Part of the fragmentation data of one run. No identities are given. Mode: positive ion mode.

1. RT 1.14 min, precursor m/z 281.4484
pic 121.096 intensité 3
pic 135.042 intensité 4
pic 151.155 intensité 3
pic 185.124 intensité 3
pic 191.161 intensité 3
pic 202.989 intensité 10
pic 245.131 intensité 17
pic 246.109 intensité 3
pic 247.231 intensité 14
pic 248.977 intensité 100
pic 250.036 intensité 14
pic 263.128 intensité 12
pic 264.095 intensité 3
pic 265.241 intensité 15

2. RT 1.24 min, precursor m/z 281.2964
pic 149.052 intensité 3
pic 203.029 intensité 12
pic 203.992 intensité 2
pic 245.135 intensité 6
pic 247.211 intensité 7
pic 248.976 intensité 100
pic 250.018 intensité 12
pic 263.142 intensité 8
pic 265.244 intensité 5

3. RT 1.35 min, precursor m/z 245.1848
pic 120.086 intensité 21
pic 145.098 intensité 21
pic 156.968 intensité 10
pic 158.959 intensité 10
pic 161.074 intensité 14
pic 173.080 intensité 21
pic 182.990 intensité 11
pic 185.161 intensité 28
pic 197.172 intensité 8
pic 199.115 intensité 100
pic 209.110 intensité 18
pic 217.075 intensité 20
pic 225.106 intensité 8
pic 227.134 intensité 47

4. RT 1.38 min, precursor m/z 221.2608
pic 119.088 intensité 25
pic 123.115 intensité 25
pic 131.031 intensité 33
pic 145.084 intensité 32
pic 149.022 intensité 16
pic 154.991 intensité 25
pic 161.147 intensité 18
pic 163.192 intensité 85
pic 175.144 intensité 30
pic 192.053 intensité 19
pic 201.112 intensité 100
pic 201.879 intensité 35
pic 203.108 intensité 76
pic 204.959 intensité 31

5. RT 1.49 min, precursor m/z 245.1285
pic 131.057 intensité 26
pic 145.102 intensité 18
pic 157.059 intensité 18
pic 159.041 intensité 14
pic 173.118 intensité 18
pic 183.069 intensité 30
pic 185.089 intensité 73
pic 187.030 intensité 20
pic 199.085 intensité 100
pic 203.955 intensité 16
pic 209.196 intensité 29
pic 217.097 intensité 41
pic 227.143 intensité 86
pic 228.047 intensité 16

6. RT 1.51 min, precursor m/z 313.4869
pic 137.183 intensité 33
pic 139.128 intensité 17
pic 172.175 intensité 20
pic 228.225 intensité 16
pic 239.203 intensité 33
pic 253.100 intensité 30
pic 267.111 intensité 100
pic 270.241 intensité 28
pic 276.900 intensité 23
pic 284.928 intensité 16
pic 294.177 intensité 19
pic 295.110 intensité 65
pic 296.361 intensité 20
pic 297.078 intensité 23

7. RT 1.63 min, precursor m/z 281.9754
pic 149.115 intensité 9
pic 151.193 intensité 6
pic 163.212 intensité 7
pic 185.155 intensité 4
pic 203.045 intensité 8
pic 226.036 intensité 4
pic 245.165 intensité 22
pic 247.199 intensité 34
pic 248.067 intensité 4
pic 248.984 intensité 100
pic 249.996 intensité 14
pic 263.145 intensité 21
pic 264.113 intensité 6
pic 265.231 intensité 36

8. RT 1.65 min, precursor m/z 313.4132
pic 109.114 intensité 55
pic 123.122 intensité 62
pic 136.981 intensité 87
pic 145.074 intensité 61
pic 157.084 intensité 57
pic 173.112 intensité 56
pic 257.174 intensité 80
pic 277.218 intensité 55
pic 281.115 intensité 56
pic 293.862 intensité 82
pic 295.187 intensité 67
pic 295.884 intensité 95
pic 297.104 intensité 100
pic 311.890 intensité 50

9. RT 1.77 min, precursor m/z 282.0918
pic 135.129 intensité 13
pic 151.059 intensité 13
pic 163.121 intensité 19
pic 191.153 intensité 16
pic 221.183 intensité 11
pic 226.015 intensité 21
pic 227.074 intensité 10
pic 237.049 intensité 13
pic 245.182 intensité 60
pic 246.090 intensité 15
pic 247.161 intensité 100
pic 248.996 intensité 77
pic 263.164 intensité 59
pic 265.202 intensité 72

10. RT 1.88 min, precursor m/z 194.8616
pic 118.053 intensité 99
pic 119.144 intensité 19
pic 121.134 intensité 5
pic 166.833 intensité 26
pic 174.962 intensité 91
pic 175.148 intensité 100

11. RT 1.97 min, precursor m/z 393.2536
pic 149.067 intensité 62
pic 166.995 intensité 29
pic 195.063 intensité 20
pic 265.143 intensité 20
pic 267.169 intensité 22
pic 268.175 intensité 100
pic 269.176 intensité 24
pic 278.979 intensité 40
pic 334.092 intensité 44
pic 350.372 intensité 17
pic 357.001 intensité 22
pic 375.252 intensité 36
pic 376.279 intensité 38
pic 377.264 intensité 78

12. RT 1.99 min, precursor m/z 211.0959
pic 133.039 intensité 16
pic 141.928 intensité 15
pic 149.028 intensité 99
pic 163.959 intensité 23
pic 164.991 intensité 33
pic 169.061 intensité 93
pic 170.986 intensité 15
pic 175.081 intensité 18
pic 182.177 intensité 36
pic 185.914 intensité 16
pic 190.964 intensité 22
pic 191.173 intensité 100
pic 191.872 intensité 56
pic 193.009 intensité 86

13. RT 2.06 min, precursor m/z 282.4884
pic 109.087 intensité 10
pic 135.059 intensité 14
pic 149.066 intensité 16
pic 163.093 intensité 13
pic 165.127 intensité 9
pic 177.104 intensité 10
pic 245.104 intensité 30
pic 246.119 intensité 11
pic 247.220 intensité 100
pic 248.167 intensité 18
pic 249.002 intensité 52
pic 263.143 intensité 56
pic 264.132 intensité 11
pic 265.205 intensité 86

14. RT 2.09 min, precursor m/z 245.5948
pic 117.073 intensité 13
pic 120.038 intensité 15
pic 157.047 intensité 20
pic 161.091 intensité 17
pic 171.123 intensité 11
pic 175.056 intensité 14
pic 183.062 intensité 16
pic 185.075 intensité 59
pic 189.047 intensité 17
pic 199.124 intensité 100
pic 209.103 intensité 17
pic 217.074 intensité 34
pic 227.143 intensité 45
pic 227.997 intensité 15

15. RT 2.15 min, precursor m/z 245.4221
pic 117.010 intensité 6
pic 120.090 intensité 10
pic 133.100 intensité 8
pic 157.185 intensité 7
pic 166.834 intensité 5
pic 171.108 intensité 6
pic 183.043 intensité 11
pic 185.125 intensité 23
pic 199.135 intensité 100
pic 201.245 intensité 6
pic 203.143 intensité 7
pic 209.207 intensité 9
pic 217.057 intensité 28
pic 227.190 intensité 37

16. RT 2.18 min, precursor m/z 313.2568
pic 109.125 intensité 100
pic 123.121 intensité 29
pic 137.171 intensité 48
pic 173.117 intensité 27
pic 215.107 intensité 32
pic 219.189 intensité 38
pic 222.210 intensité 35
pic 253.104 intensité 28
pic 257.262 intensité 95
pic 267.106 intensité 56
pic 284.931 intensité 39
pic 294.215 intensité 51
pic 294.961 intensité 47
pic 297.007 intensité 36

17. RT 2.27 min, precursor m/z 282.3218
pic 109.128 intensité 11
pic 135.090 intensité 20
pic 149.151 intensité 15
pic 185.127 intensité 10
pic 226.038 intensité 15
pic 237.074 intensité 15
pic 245.160 intensité 62
pic 246.100 intensité 18
pic 247.227 intensité 92
pic 249.034 intensité 20
pic 263.129 intensité 54
pic 264.178 intensité 21
pic 265.219 intensité 100
pic 266.122 intensité 14

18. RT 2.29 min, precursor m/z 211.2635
pic 123.044 intensité 100
pic 125.022 intensité 30
pic 131.112 intensité 43
pic 147.089 intensité 14
pic 149.084 intensité 39
pic 149.959 intensité 16
pic 150.951 intensité 78
pic 152.922 intensité 41
pic 167.075 intensité 37
pic 173.051 intensité 14
pic 181.114 intensité 24
pic 191.053 intensité 60
pic 192.087 intensité 100
pic 193.087 intensité 58

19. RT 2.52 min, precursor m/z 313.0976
pic 122.995 intensité 91
pic 163.147 intensité 66
pic 204.070 intensité 44
pic 204.943 intensité 54
pic 219.029 intensité 48
pic 219.247 intensité 67
pic 237.202 intensité 54
pic 271.134 intensité 100
pic 279.224 intensité 55
pic 293.149 intensité 94
pic 294.125 intensité 78
pic 295.150 intensité 56
pic 297.083 intensité 47
pic 310.773 intensité 44

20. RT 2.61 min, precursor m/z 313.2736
pic 117.011 intensité 39
pic 123.140 intensité 58
pic 165.081 intensité 47
pic 187.221 intensité 42
pic 211.092 intensité 37
pic 219.263 intensité 41
pic 257.153 intensité 69
pic 257.296 intensité 36
pic 266.803 intensité 31
pic 267.204 intensité 35
pic 293.148 intensité 34
pic 294.210 intensité 56
pic 295.172 intensité 72
pic 297.116 intensité 100

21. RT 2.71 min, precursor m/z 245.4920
pic 117.102 intensité 15
pic 120.043 intensité 15
pic 133.072 intensité 13
pic 145.037 intensité 16
pic 159.158 intensité 24
pic 183.098 intensité 11
pic 185.116 intensité 17
pic 187.142 intensité 8
pic 189.141 intensité 9
pic 199.130 intensité 100
pic 209.118 intensité 12
pic 217.054 intensité 22
pic 217.177 intensité 9
pic 227.066 intensité 65

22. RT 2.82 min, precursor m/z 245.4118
pic 120.080 intensité 16
pic 145.065 intensité 11
pic 159.169 intensité 11
pic 163.059 intensité 9
pic 171.098 intensité 18
pic 173.133 intensité 18
pic 185.114 intensité 38
pic 188.959 intensité 13
pic 199.090 intensité 100
pic 205.148 intensité 9
pic 209.142 intensité 31
pic 217.097 intensité 46
pic 227.153 intensité 40
pic 228.987 intensité 13

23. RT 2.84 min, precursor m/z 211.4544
pic 132.990 intensité 6
pic 138.173 intensité 4
pic 141.022 intensité 19
pic 149.143 intensité 5
pic 155.017 intensité 4
pic 175.062 intensité 19
pic 183.146 intensité 30
pic 183.834 intensité 57
pic 185.927 intensité 8
pic 186.959 intensité 11
pic 191.970 intensité 23
pic 193.047 intensité 100
pic 193.127 intensité 20
pic 194.012 intensité 2

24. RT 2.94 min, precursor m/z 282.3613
pic 135.131 intensité 15
pic 163.150 intensité 33
pic 165.180 intensité 25
pic 177.159 intensité 28
pic 217.159 intensité 15
pic 226.019 intensité 16
pic 227.149 intensité 15
pic 245.088 intensité 26
pic 247.246 intensité 94
pic 248.195 intensité 19
pic 248.997 intensité 40
pic 263.189 intensité 66
pic 264.170 intensité 19
pic 265.227 intensité 100

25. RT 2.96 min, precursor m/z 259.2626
pic 103.092 intensité 36
pic 115.115 intensité 25
pic 146.174 intensité 29
pic 147.042 intensité 28
pic 167.137 intensité 21
pic 174.000 intensité 100
pic 189.126 intensité 20
pic 207.960 intensité 22
pic 235.749 intensité 20
pic 240.109 intensité 80
pic 241.086 intensité 73
pic 241.803 intensité 20
pic 242.744 intensité 28
pic 253.213 intensité 20

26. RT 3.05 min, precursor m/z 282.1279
pic 111.080 intensité 12
pic 149.143 intensité 23
pic 167.121 intensité 15
pic 177.106 intensité 37
pic 185.082 intensité 12
pic 199.107 intensité 16
pic 220.006 intensité 16
pic 226.050 intensité 22
pic 245.110 intensité 49
pic 247.212 intensité 100
pic 248.957 intensité 42
pic 263.121 intensité 76
pic 264.056 intensité 22
pic 265.188 intensité 77

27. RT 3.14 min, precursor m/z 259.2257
pic 143.090 intensité 18
pic 157.066 intensité 98
pic 173.956 intensité 32
pic 177.149 intensité 8
pic 184.985 intensité 9
pic 205.079 intensité 33
pic 211.052 intensité 7
pic 215.112 intensité 8
pic 223.095 intensité 99
pic 228.947 intensité 8
pic 239.013 intensité 13
pic 240.022 intensité 10
pic 241.080 intensité 100
pic 242.014 intensité 7

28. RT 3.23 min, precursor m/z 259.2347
pic 123.137 intensité 7
pic 136.871 intensité 8
pic 143.118 intensité 16
pic 157.082 intensité 60
pic 163.117 intensité 10
pic 174.051 intensité 16
pic 198.957 intensité 9
pic 205.026 intensité 14
pic 205.226 intensité 7
pic 223.062 intensité 73
pic 223.175 intensité 9
pic 239.120 intensité 8
pic 240.119 intensité 15
pic 241.063 intensité 100

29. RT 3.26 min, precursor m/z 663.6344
pic 495.210 intensité 20
pic 496.239 intensité 19
pic 551.259 intensité 73
pic 552.311 intensité 16
pic 607.311 intensité 100
pic 608.192 intensité 12
pic 608.468 intensité 12
pic 615.834 intensité 7
pic 617.009 intensité 7
pic 617.964 intensité 5
pic 643.701 intensité 5
pic 644.287 intensité 5
pic 645.208 intensité 5
pic 646.269 intensité 6

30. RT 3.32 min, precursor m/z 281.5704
pic 202.988 intensité 11
pic 245.100 intensité 4
pic 247.241 intensité 6
pic 248.990 intensité 100
pic 249.987 intensité 13
pic 263.206 intensité 6
pic 265.228 intensité 7

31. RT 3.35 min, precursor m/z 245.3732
pic 131.046 intensité 14
pic 143.066 intensité 20
pic 145.124 intensité 13
pic 171.127 intensité 14
pic 183.064 intensité 16
pic 185.065 intensité 26
pic 189.092 intensité 17
pic 197.053 intensité 11
pic 199.116 intensité 100
pic 201.040 intensité 17
pic 215.002 intensité 11
pic 217.131 intensité 22
pic 227.095 intensité 79
pic 228.054 intensité 23

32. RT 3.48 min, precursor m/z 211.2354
pic 104.022 intensité 35
pic 124.053 intensité 15
pic 125.080 intensité 9
pic 133.053 intensité 21
pic 151.053 intensité 21
pic 167.022 intensité 46
pic 168.058 intensité 24
pic 173.147 intensité 12
pic 180.866 intensité 16
pic 181.151 intensité 19
pic 183.023 intensité 34
pic 191.059 intensité 37
pic 192.038 intensité 100
pic 193.062 intensité 14

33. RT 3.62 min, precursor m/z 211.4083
pic 119.021 intensité 7
pic 133.113 intensité 16
pic 140.115 intensité 11
pic 145.116 intensité 8
pic 151.147 intensité 12
pic 153.084 intensité 15
pic 165.053 intensité 9
pic 166.834 intensité 6
pic 175.053 intensité 28
pic 181.083 intensité 5
pic 191.139 intensité 35
pic 191.941 intensité 100
pic 193.035 intensité 29
pic 194.083 intensité 5

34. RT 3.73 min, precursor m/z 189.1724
pic 114.846 intensité 76
pic 115.075 intensité 50
pic 131.107 intensité 100
pic 136.046 intensité 53
pic 141.947 intensité 42
pic 143.004 intensité 68
pic 144.021 intensité 29
pic 145.890 intensité 40
pic 147.022 intensité 77
pic 158.079 intensité 19
pic 163.896 intensité 64
pic 169.041 intensité 31
pic 170.172 intensité 89
pic 185.210 intensité 71

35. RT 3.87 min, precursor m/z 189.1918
pic 115.076 intensité 16
pic 117.895 intensité 19
pic 125.079 intensité 41
pic 126.865 intensité 43
pic 131.107 intensité 65
pic 141.960 intensité 39
pic 142.931 intensité 72
pic 150.960 intensité 20
pic 151.153 intensité 18
pic 161.084 intensité 48
pic 163.914 intensité 100
pic 168.991 intensité 74
pic 170.084 intensité 30
pic 171.834 intensité 28

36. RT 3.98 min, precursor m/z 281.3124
pic 135.172 intensité 6
pic 163.107 intensité 4
pic 185.072 intensité 5
pic 191.092 intensité 5
pic 203.013 intensité 19
pic 245.109 intensité 18
pic 247.190 intensité 20
pic 248.939 intensité 100
pic 249.959 intensité 11
pic 261.074 intensité 5
pic 262.023 intensité 8
pic 263.109 intensité 26
pic 264.084 intensité 7
pic 265.162 intensité 14

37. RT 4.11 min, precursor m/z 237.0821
pic 108.010 intensité 5
pic 118.062 intensité 100
pic 139.051 intensité 2
pic 149.958 intensité 8
pic 159.114 intensité 2
pic 177.035 intensité 6
pic 189.049 intensité 6
pic 190.060 intensité 2
pic 193.015 intensité 2
pic 195.019 intensité 18
pic 217.005 intensité 53
pic 218.104 intensité 6
pic 219.077 intensité 5

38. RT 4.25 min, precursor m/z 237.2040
pic 108.011 intensité 7
pic 118.056 intensité 100
pic 150.001 intensité 8
pic 177.010 intensité 9
pic 189.038 intensité 66
pic 190.046 intensité 6
pic 191.140 intensité 3
pic 195.000 intensité 15
pic 206.988 intensité 3
pic 217.001 intensité 19
pic 218.003 intensité 3
pic 218.964 intensité 5

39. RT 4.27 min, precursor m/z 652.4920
pic 244.081 intensité 100
pic 245.047 intensité 7
pic 409.263 intensité 11
pic 440.200 intensité 85
pic 441.135 intensité 15
pic 441.341 intensité 5
pic 565.820 intensité 4
pic 591.937 intensité 8
pic 604.895 intensité 5
pic 606.070 intensité 5
pic 606.956 intensité 10
pic 608.586 intensité 5
pic 617.185 intensité 5
pic 633.750 intensité 5

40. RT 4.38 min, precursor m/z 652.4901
pic 244.129 intensité 28
pic 245.098 intensité 15
pic 409.211 intensité 13
pic 427.263 intensité 22
pic 440.195 intensité 100
pic 441.109 intensité 16
pic 521.211 intensité 10
pic 559.985 intensité 11
pic 605.776 intensité 14
pic 607.837 intensité 15
pic 632.806 intensité 13
pic 633.654 intensité 17
pic 634.305 intensité 14
pic 636.155 intensité 17

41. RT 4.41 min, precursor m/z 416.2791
pic 270.060 intensité 9
pic 302.082 intensité 8
pic 353.075 intensité 6
pic 360.096 intensité 41
pic 365.140 intensité 7
pic 371.147 intensité 38
pic 372.213 intensité 13
pic 378.094 intensité 6
pic 388.956 intensité 6
pic 397.156 intensité 24
pic 398.123 intensité 24
pic 399.160 intensité 100
pic 400.169 intensité 10
pic 408.811 intensité 6

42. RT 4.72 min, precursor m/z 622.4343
pic 510.942 intensité 8
pic 522.984 intensité 20
pic 523.948 intensité 8
pic 553.929 intensité 5
pic 554.983 intensité 60
pic 556.001 intensité 7
pic 585.000 intensité 8
pic 585.970 intensité 100
pic 586.943 intensité 43
pic 603.938 intensité 62
pic 604.421 intensité 9
pic 604.944 intensité 16
pic 605.281 intensité 9
pic 607.075 intensité 8

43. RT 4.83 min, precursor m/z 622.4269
pic 522.972 intensité 19
pic 554.021 intensité 7
pic 554.980 intensité 48
pic 585.978 intensité 100
pic 586.953 intensité 34
pic 603.100 intensité 7
pic 603.961 intensité 55
pic 604.154 intensité 7
pic 604.482 intensité 11
pic 604.960 intensité 10
pic 605.374 intensité 8
pic 605.677 intensité 6
pic 606.557 intensité 6
pic 607.326 intensité 6

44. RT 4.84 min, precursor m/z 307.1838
pic 249.029 intensité 2
pic 257.020 intensité 100
pic 258.015 intensité 13
pic 289.033 intensité 97
pic 290.052 intensité 10

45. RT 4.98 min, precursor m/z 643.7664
pic 267.112 intensité 6
pic 399.063 intensité 7
pic 564.011 intensité 5
pic 576.925 intensité 12
pic 605.013 intensité 6
pic 606.006 intensité 16
pic 606.994 intensité 8
pic 607.947 intensité 76
pic 608.953 intensité 59
pic 624.016 intensité 33
pic 624.744 intensité 6
pic 625.046 intensité 22
pic 625.940 intensité 100
pic 626.954 intensité 33

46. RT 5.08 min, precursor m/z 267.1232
pic 111.009 intensité 9
pic 149.083 intensité 8
pic 175.020 intensité 5
pic 186.928 intensité 3
pic 188.999 intensité 5
pic 209.030 intensité 13
pic 221.052 intensité 4
pic 223.106 intensité 3
pic 225.089 intensité 5
pic 229.077 intensité 4
pic 235.012 intensité 100
pic 247.154 intensité 33
pic 248.310 intensité 3
pic 249.041 intensité 8

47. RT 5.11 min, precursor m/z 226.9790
pic 100.125 intensité 8
pic 105.026 intensité 5
pic 111.062 intensité 6
pic 113.137 intensité 8
pic 149.146 intensité 6
pic 150.961 intensité 5
pic 153.155 intensité 13
pic 157.090 intensité 75
pic 163.115 intensité 6
pic 186.866 intensité 5
pic 191.135 intensité 15
pic 207.032 intensité 100
pic 208.119 intensité 16
pic 209.099 intensité 45

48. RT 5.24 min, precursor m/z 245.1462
pic 120.109 intensité 24
pic 137.114 intensité 18
pic 157.088 intensité 100
pic 167.101 intensité 18
pic 170.017 intensité 39
pic 185.152 intensité 34
pic 188.057 intensité 29
pic 199.118 intensité 63
pic 207.126 intensité 21
pic 215.126 intensité 23
pic 217.112 intensité 21
pic 225.090 intensité 49
pic 225.263 intensité 23
pic 227.104 intensité 100

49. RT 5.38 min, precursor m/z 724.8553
pic 480.212 intensité 60
pic 670.038 intensité 46
pic 675.815 intensité 42
pic 676.985 intensité 48
pic 677.663 intensité 44
pic 678.882 intensité 73
pic 679.229 intensité 54
pic 686.997 intensité 43
pic 687.873 intensité 100
pic 688.031 intensité 66
pic 689.016 intensité 42
pic 704.860 intensité 66
pic 705.850 intensité 43
pic 707.110 intensité 77

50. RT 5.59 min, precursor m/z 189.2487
pic 114.975 intensité 22
pic 131.020 intensité 7
pic 141.929 intensité 15
pic 143.082 intensité 95
pic 146.084 intensité 37
pic 159.897 intensité 9
pic 163.856 intensité 100
pic 164.959 intensité 16
pic 170.145 intensité 21
pic 171.050 intensité 8

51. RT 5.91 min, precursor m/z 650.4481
pic 385.014 intensité 42
pic 585.982 intensité 17
pic 591.093 intensité 93
pic 592.108 intensité 38
pic 600.041 intensité 18
pic 601.050 intensité 59
pic 602.111 intensité 21
pic 613.083 intensité 17
pic 617.925 intensité 29
pic 618.985 intensité 28
pic 631.107 intensité 21
pic 632.033 intensité 100
pic 633.071 intensité 94
pic 634.073 intensité 27

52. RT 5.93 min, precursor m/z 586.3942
pic 420.927 intensité 37
pic 422.046 intensité 21
pic 453.031 intensité 27
pic 466.073 intensité 38
pic 477.929 intensité 73
pic 479.979 intensité 28
pic 497.961 intensité 17
pic 509.950 intensité 100
pic 511.045 intensité 26
pic 522.931 intensité 63
pic 541.977 intensité 18
pic 553.146 intensité 18
pic 553.944 intensité 37
pic 554.912 intensité 41

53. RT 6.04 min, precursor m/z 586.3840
pic 288.040 intensité 37
pic 453.035 intensité 34
pic 509.905 intensité 30
pic 522.939 intensité 28
pic 527.015 intensité 30
pic 541.100 intensité 22
pic 549.058 intensité 25
pic 550.044 intensité 26
pic 553.919 intensité 21
pic 554.978 intensité 30
pic 567.102 intensité 38
pic 568.139 intensité 36
pic 569.074 intensité 100
pic 570.041 intensité 64

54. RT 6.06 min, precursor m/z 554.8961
pic 257.017 intensité 12
pic 289.003 intensité 100
pic 440.951 intensité 15
pic 443.914 intensité 14
pic 490.127 intensité 14
pic 500.016 intensité 13
pic 507.918 intensité 15
pic 511.017 intensité 19
pic 535.132 intensité 33
pic 536.078 intensité 34
pic 536.910 intensité 18
pic 537.390 intensité 13
pic 538.156 intensité 24
pic 539.111 intensité 16

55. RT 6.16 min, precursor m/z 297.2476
pic 185.075 intensité 28
pic 213.076 intensité 47
pic 225.067 intensité 28
pic 231.038 intensité 39
pic 236.047 intensité 19
pic 240.960 intensité 19
pic 248.924 intensité 19
pic 251.102 intensité 51
pic 252.019 intensité 31
pic 266.110 intensité 25
pic 277.171 intensité 100
pic 278.045 intensité 37
pic 278.993 intensité 20
pic 280.064 intensité 17

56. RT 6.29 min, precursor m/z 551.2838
pic 488.118 intensité 11
pic 491.128 intensité 61
pic 492.119 intensité 23
pic 493.095 intensité 5
pic 503.066 intensité 3
pic 509.120 intensité 100
pic 510.121 intensité 37
pic 511.030 intensité 5
pic 514.098 intensité 7
pic 515.043 intensité 3
pic 532.112 intensité 20
pic 533.135 intensité 79
pic 534.089 intensité 25
pic 535.161 intensité 8

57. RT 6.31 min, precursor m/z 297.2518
pic 133.113 intensité 22
pic 161.084 intensité 26
pic 166.116 intensité 24
pic 185.927 intensité 29
pic 193.053 intensité 19
pic 226.990 intensité 27
pic 249.055 intensité 46
pic 251.093 intensité 38
pic 261.320 intensité 20
pic 275.180 intensité 26
pic 277.209 intensité 60
pic 277.789 intensité 25
pic 278.145 intensité 100
pic 279.159 intensité 42

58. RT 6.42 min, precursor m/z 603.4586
pic 445.205 intensité 5
pic 529.117 intensité 20
pic 530.129 intensité 12
pic 543.113 intensité 14
pic 544.095 intensité 8
pic 553.122 intensité 8
pic 557.126 intensité 10
pic 561.132 intensité 29
pic 562.101 intensité 11
pic 571.089 intensité 7
pic 572.109 intensité 5
pic 585.099 intensité 100
pic 586.072 intensité 38
pic 587.101 intensité 9

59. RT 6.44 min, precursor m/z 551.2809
pic 491.117 intensité 42
pic 492.174 intensité 17
pic 504.810 intensité 7
pic 505.767 intensité 6
pic 507.202 intensité 7
pic 509.123 intensité 76
pic 510.177 intensité 18
pic 511.094 intensité 7
pic 514.066 intensité 7
pic 531.676 intensité 7
pic 532.114 intensité 35
pic 533.141 intensité 100
pic 534.114 intensité 23
pic 534.954 intensité 8

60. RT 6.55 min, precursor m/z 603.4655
pic 301.084 intensité 13
pic 511.053 intensité 10
pic 529.124 intensité 68
pic 530.149 intensité 24
pic 553.119 intensité 64
pic 554.134 intensité 40
pic 561.147 intensité 32
pic 567.110 intensité 28
pic 568.135 intensité 13
pic 571.114 intensité 61
pic 572.072 intensité 81
pic 573.112 intensité 24
pic 585.108 intensité 100
pic 586.090 intensité 34

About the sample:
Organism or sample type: Fungi
MS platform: amaZon X
Preparation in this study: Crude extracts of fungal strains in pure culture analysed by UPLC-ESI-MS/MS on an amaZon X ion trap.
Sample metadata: material: crude extract of pure fungal culture; setting: root endosphere isolate; method: UPLC-ESI-MS/MS, amaZon X
Data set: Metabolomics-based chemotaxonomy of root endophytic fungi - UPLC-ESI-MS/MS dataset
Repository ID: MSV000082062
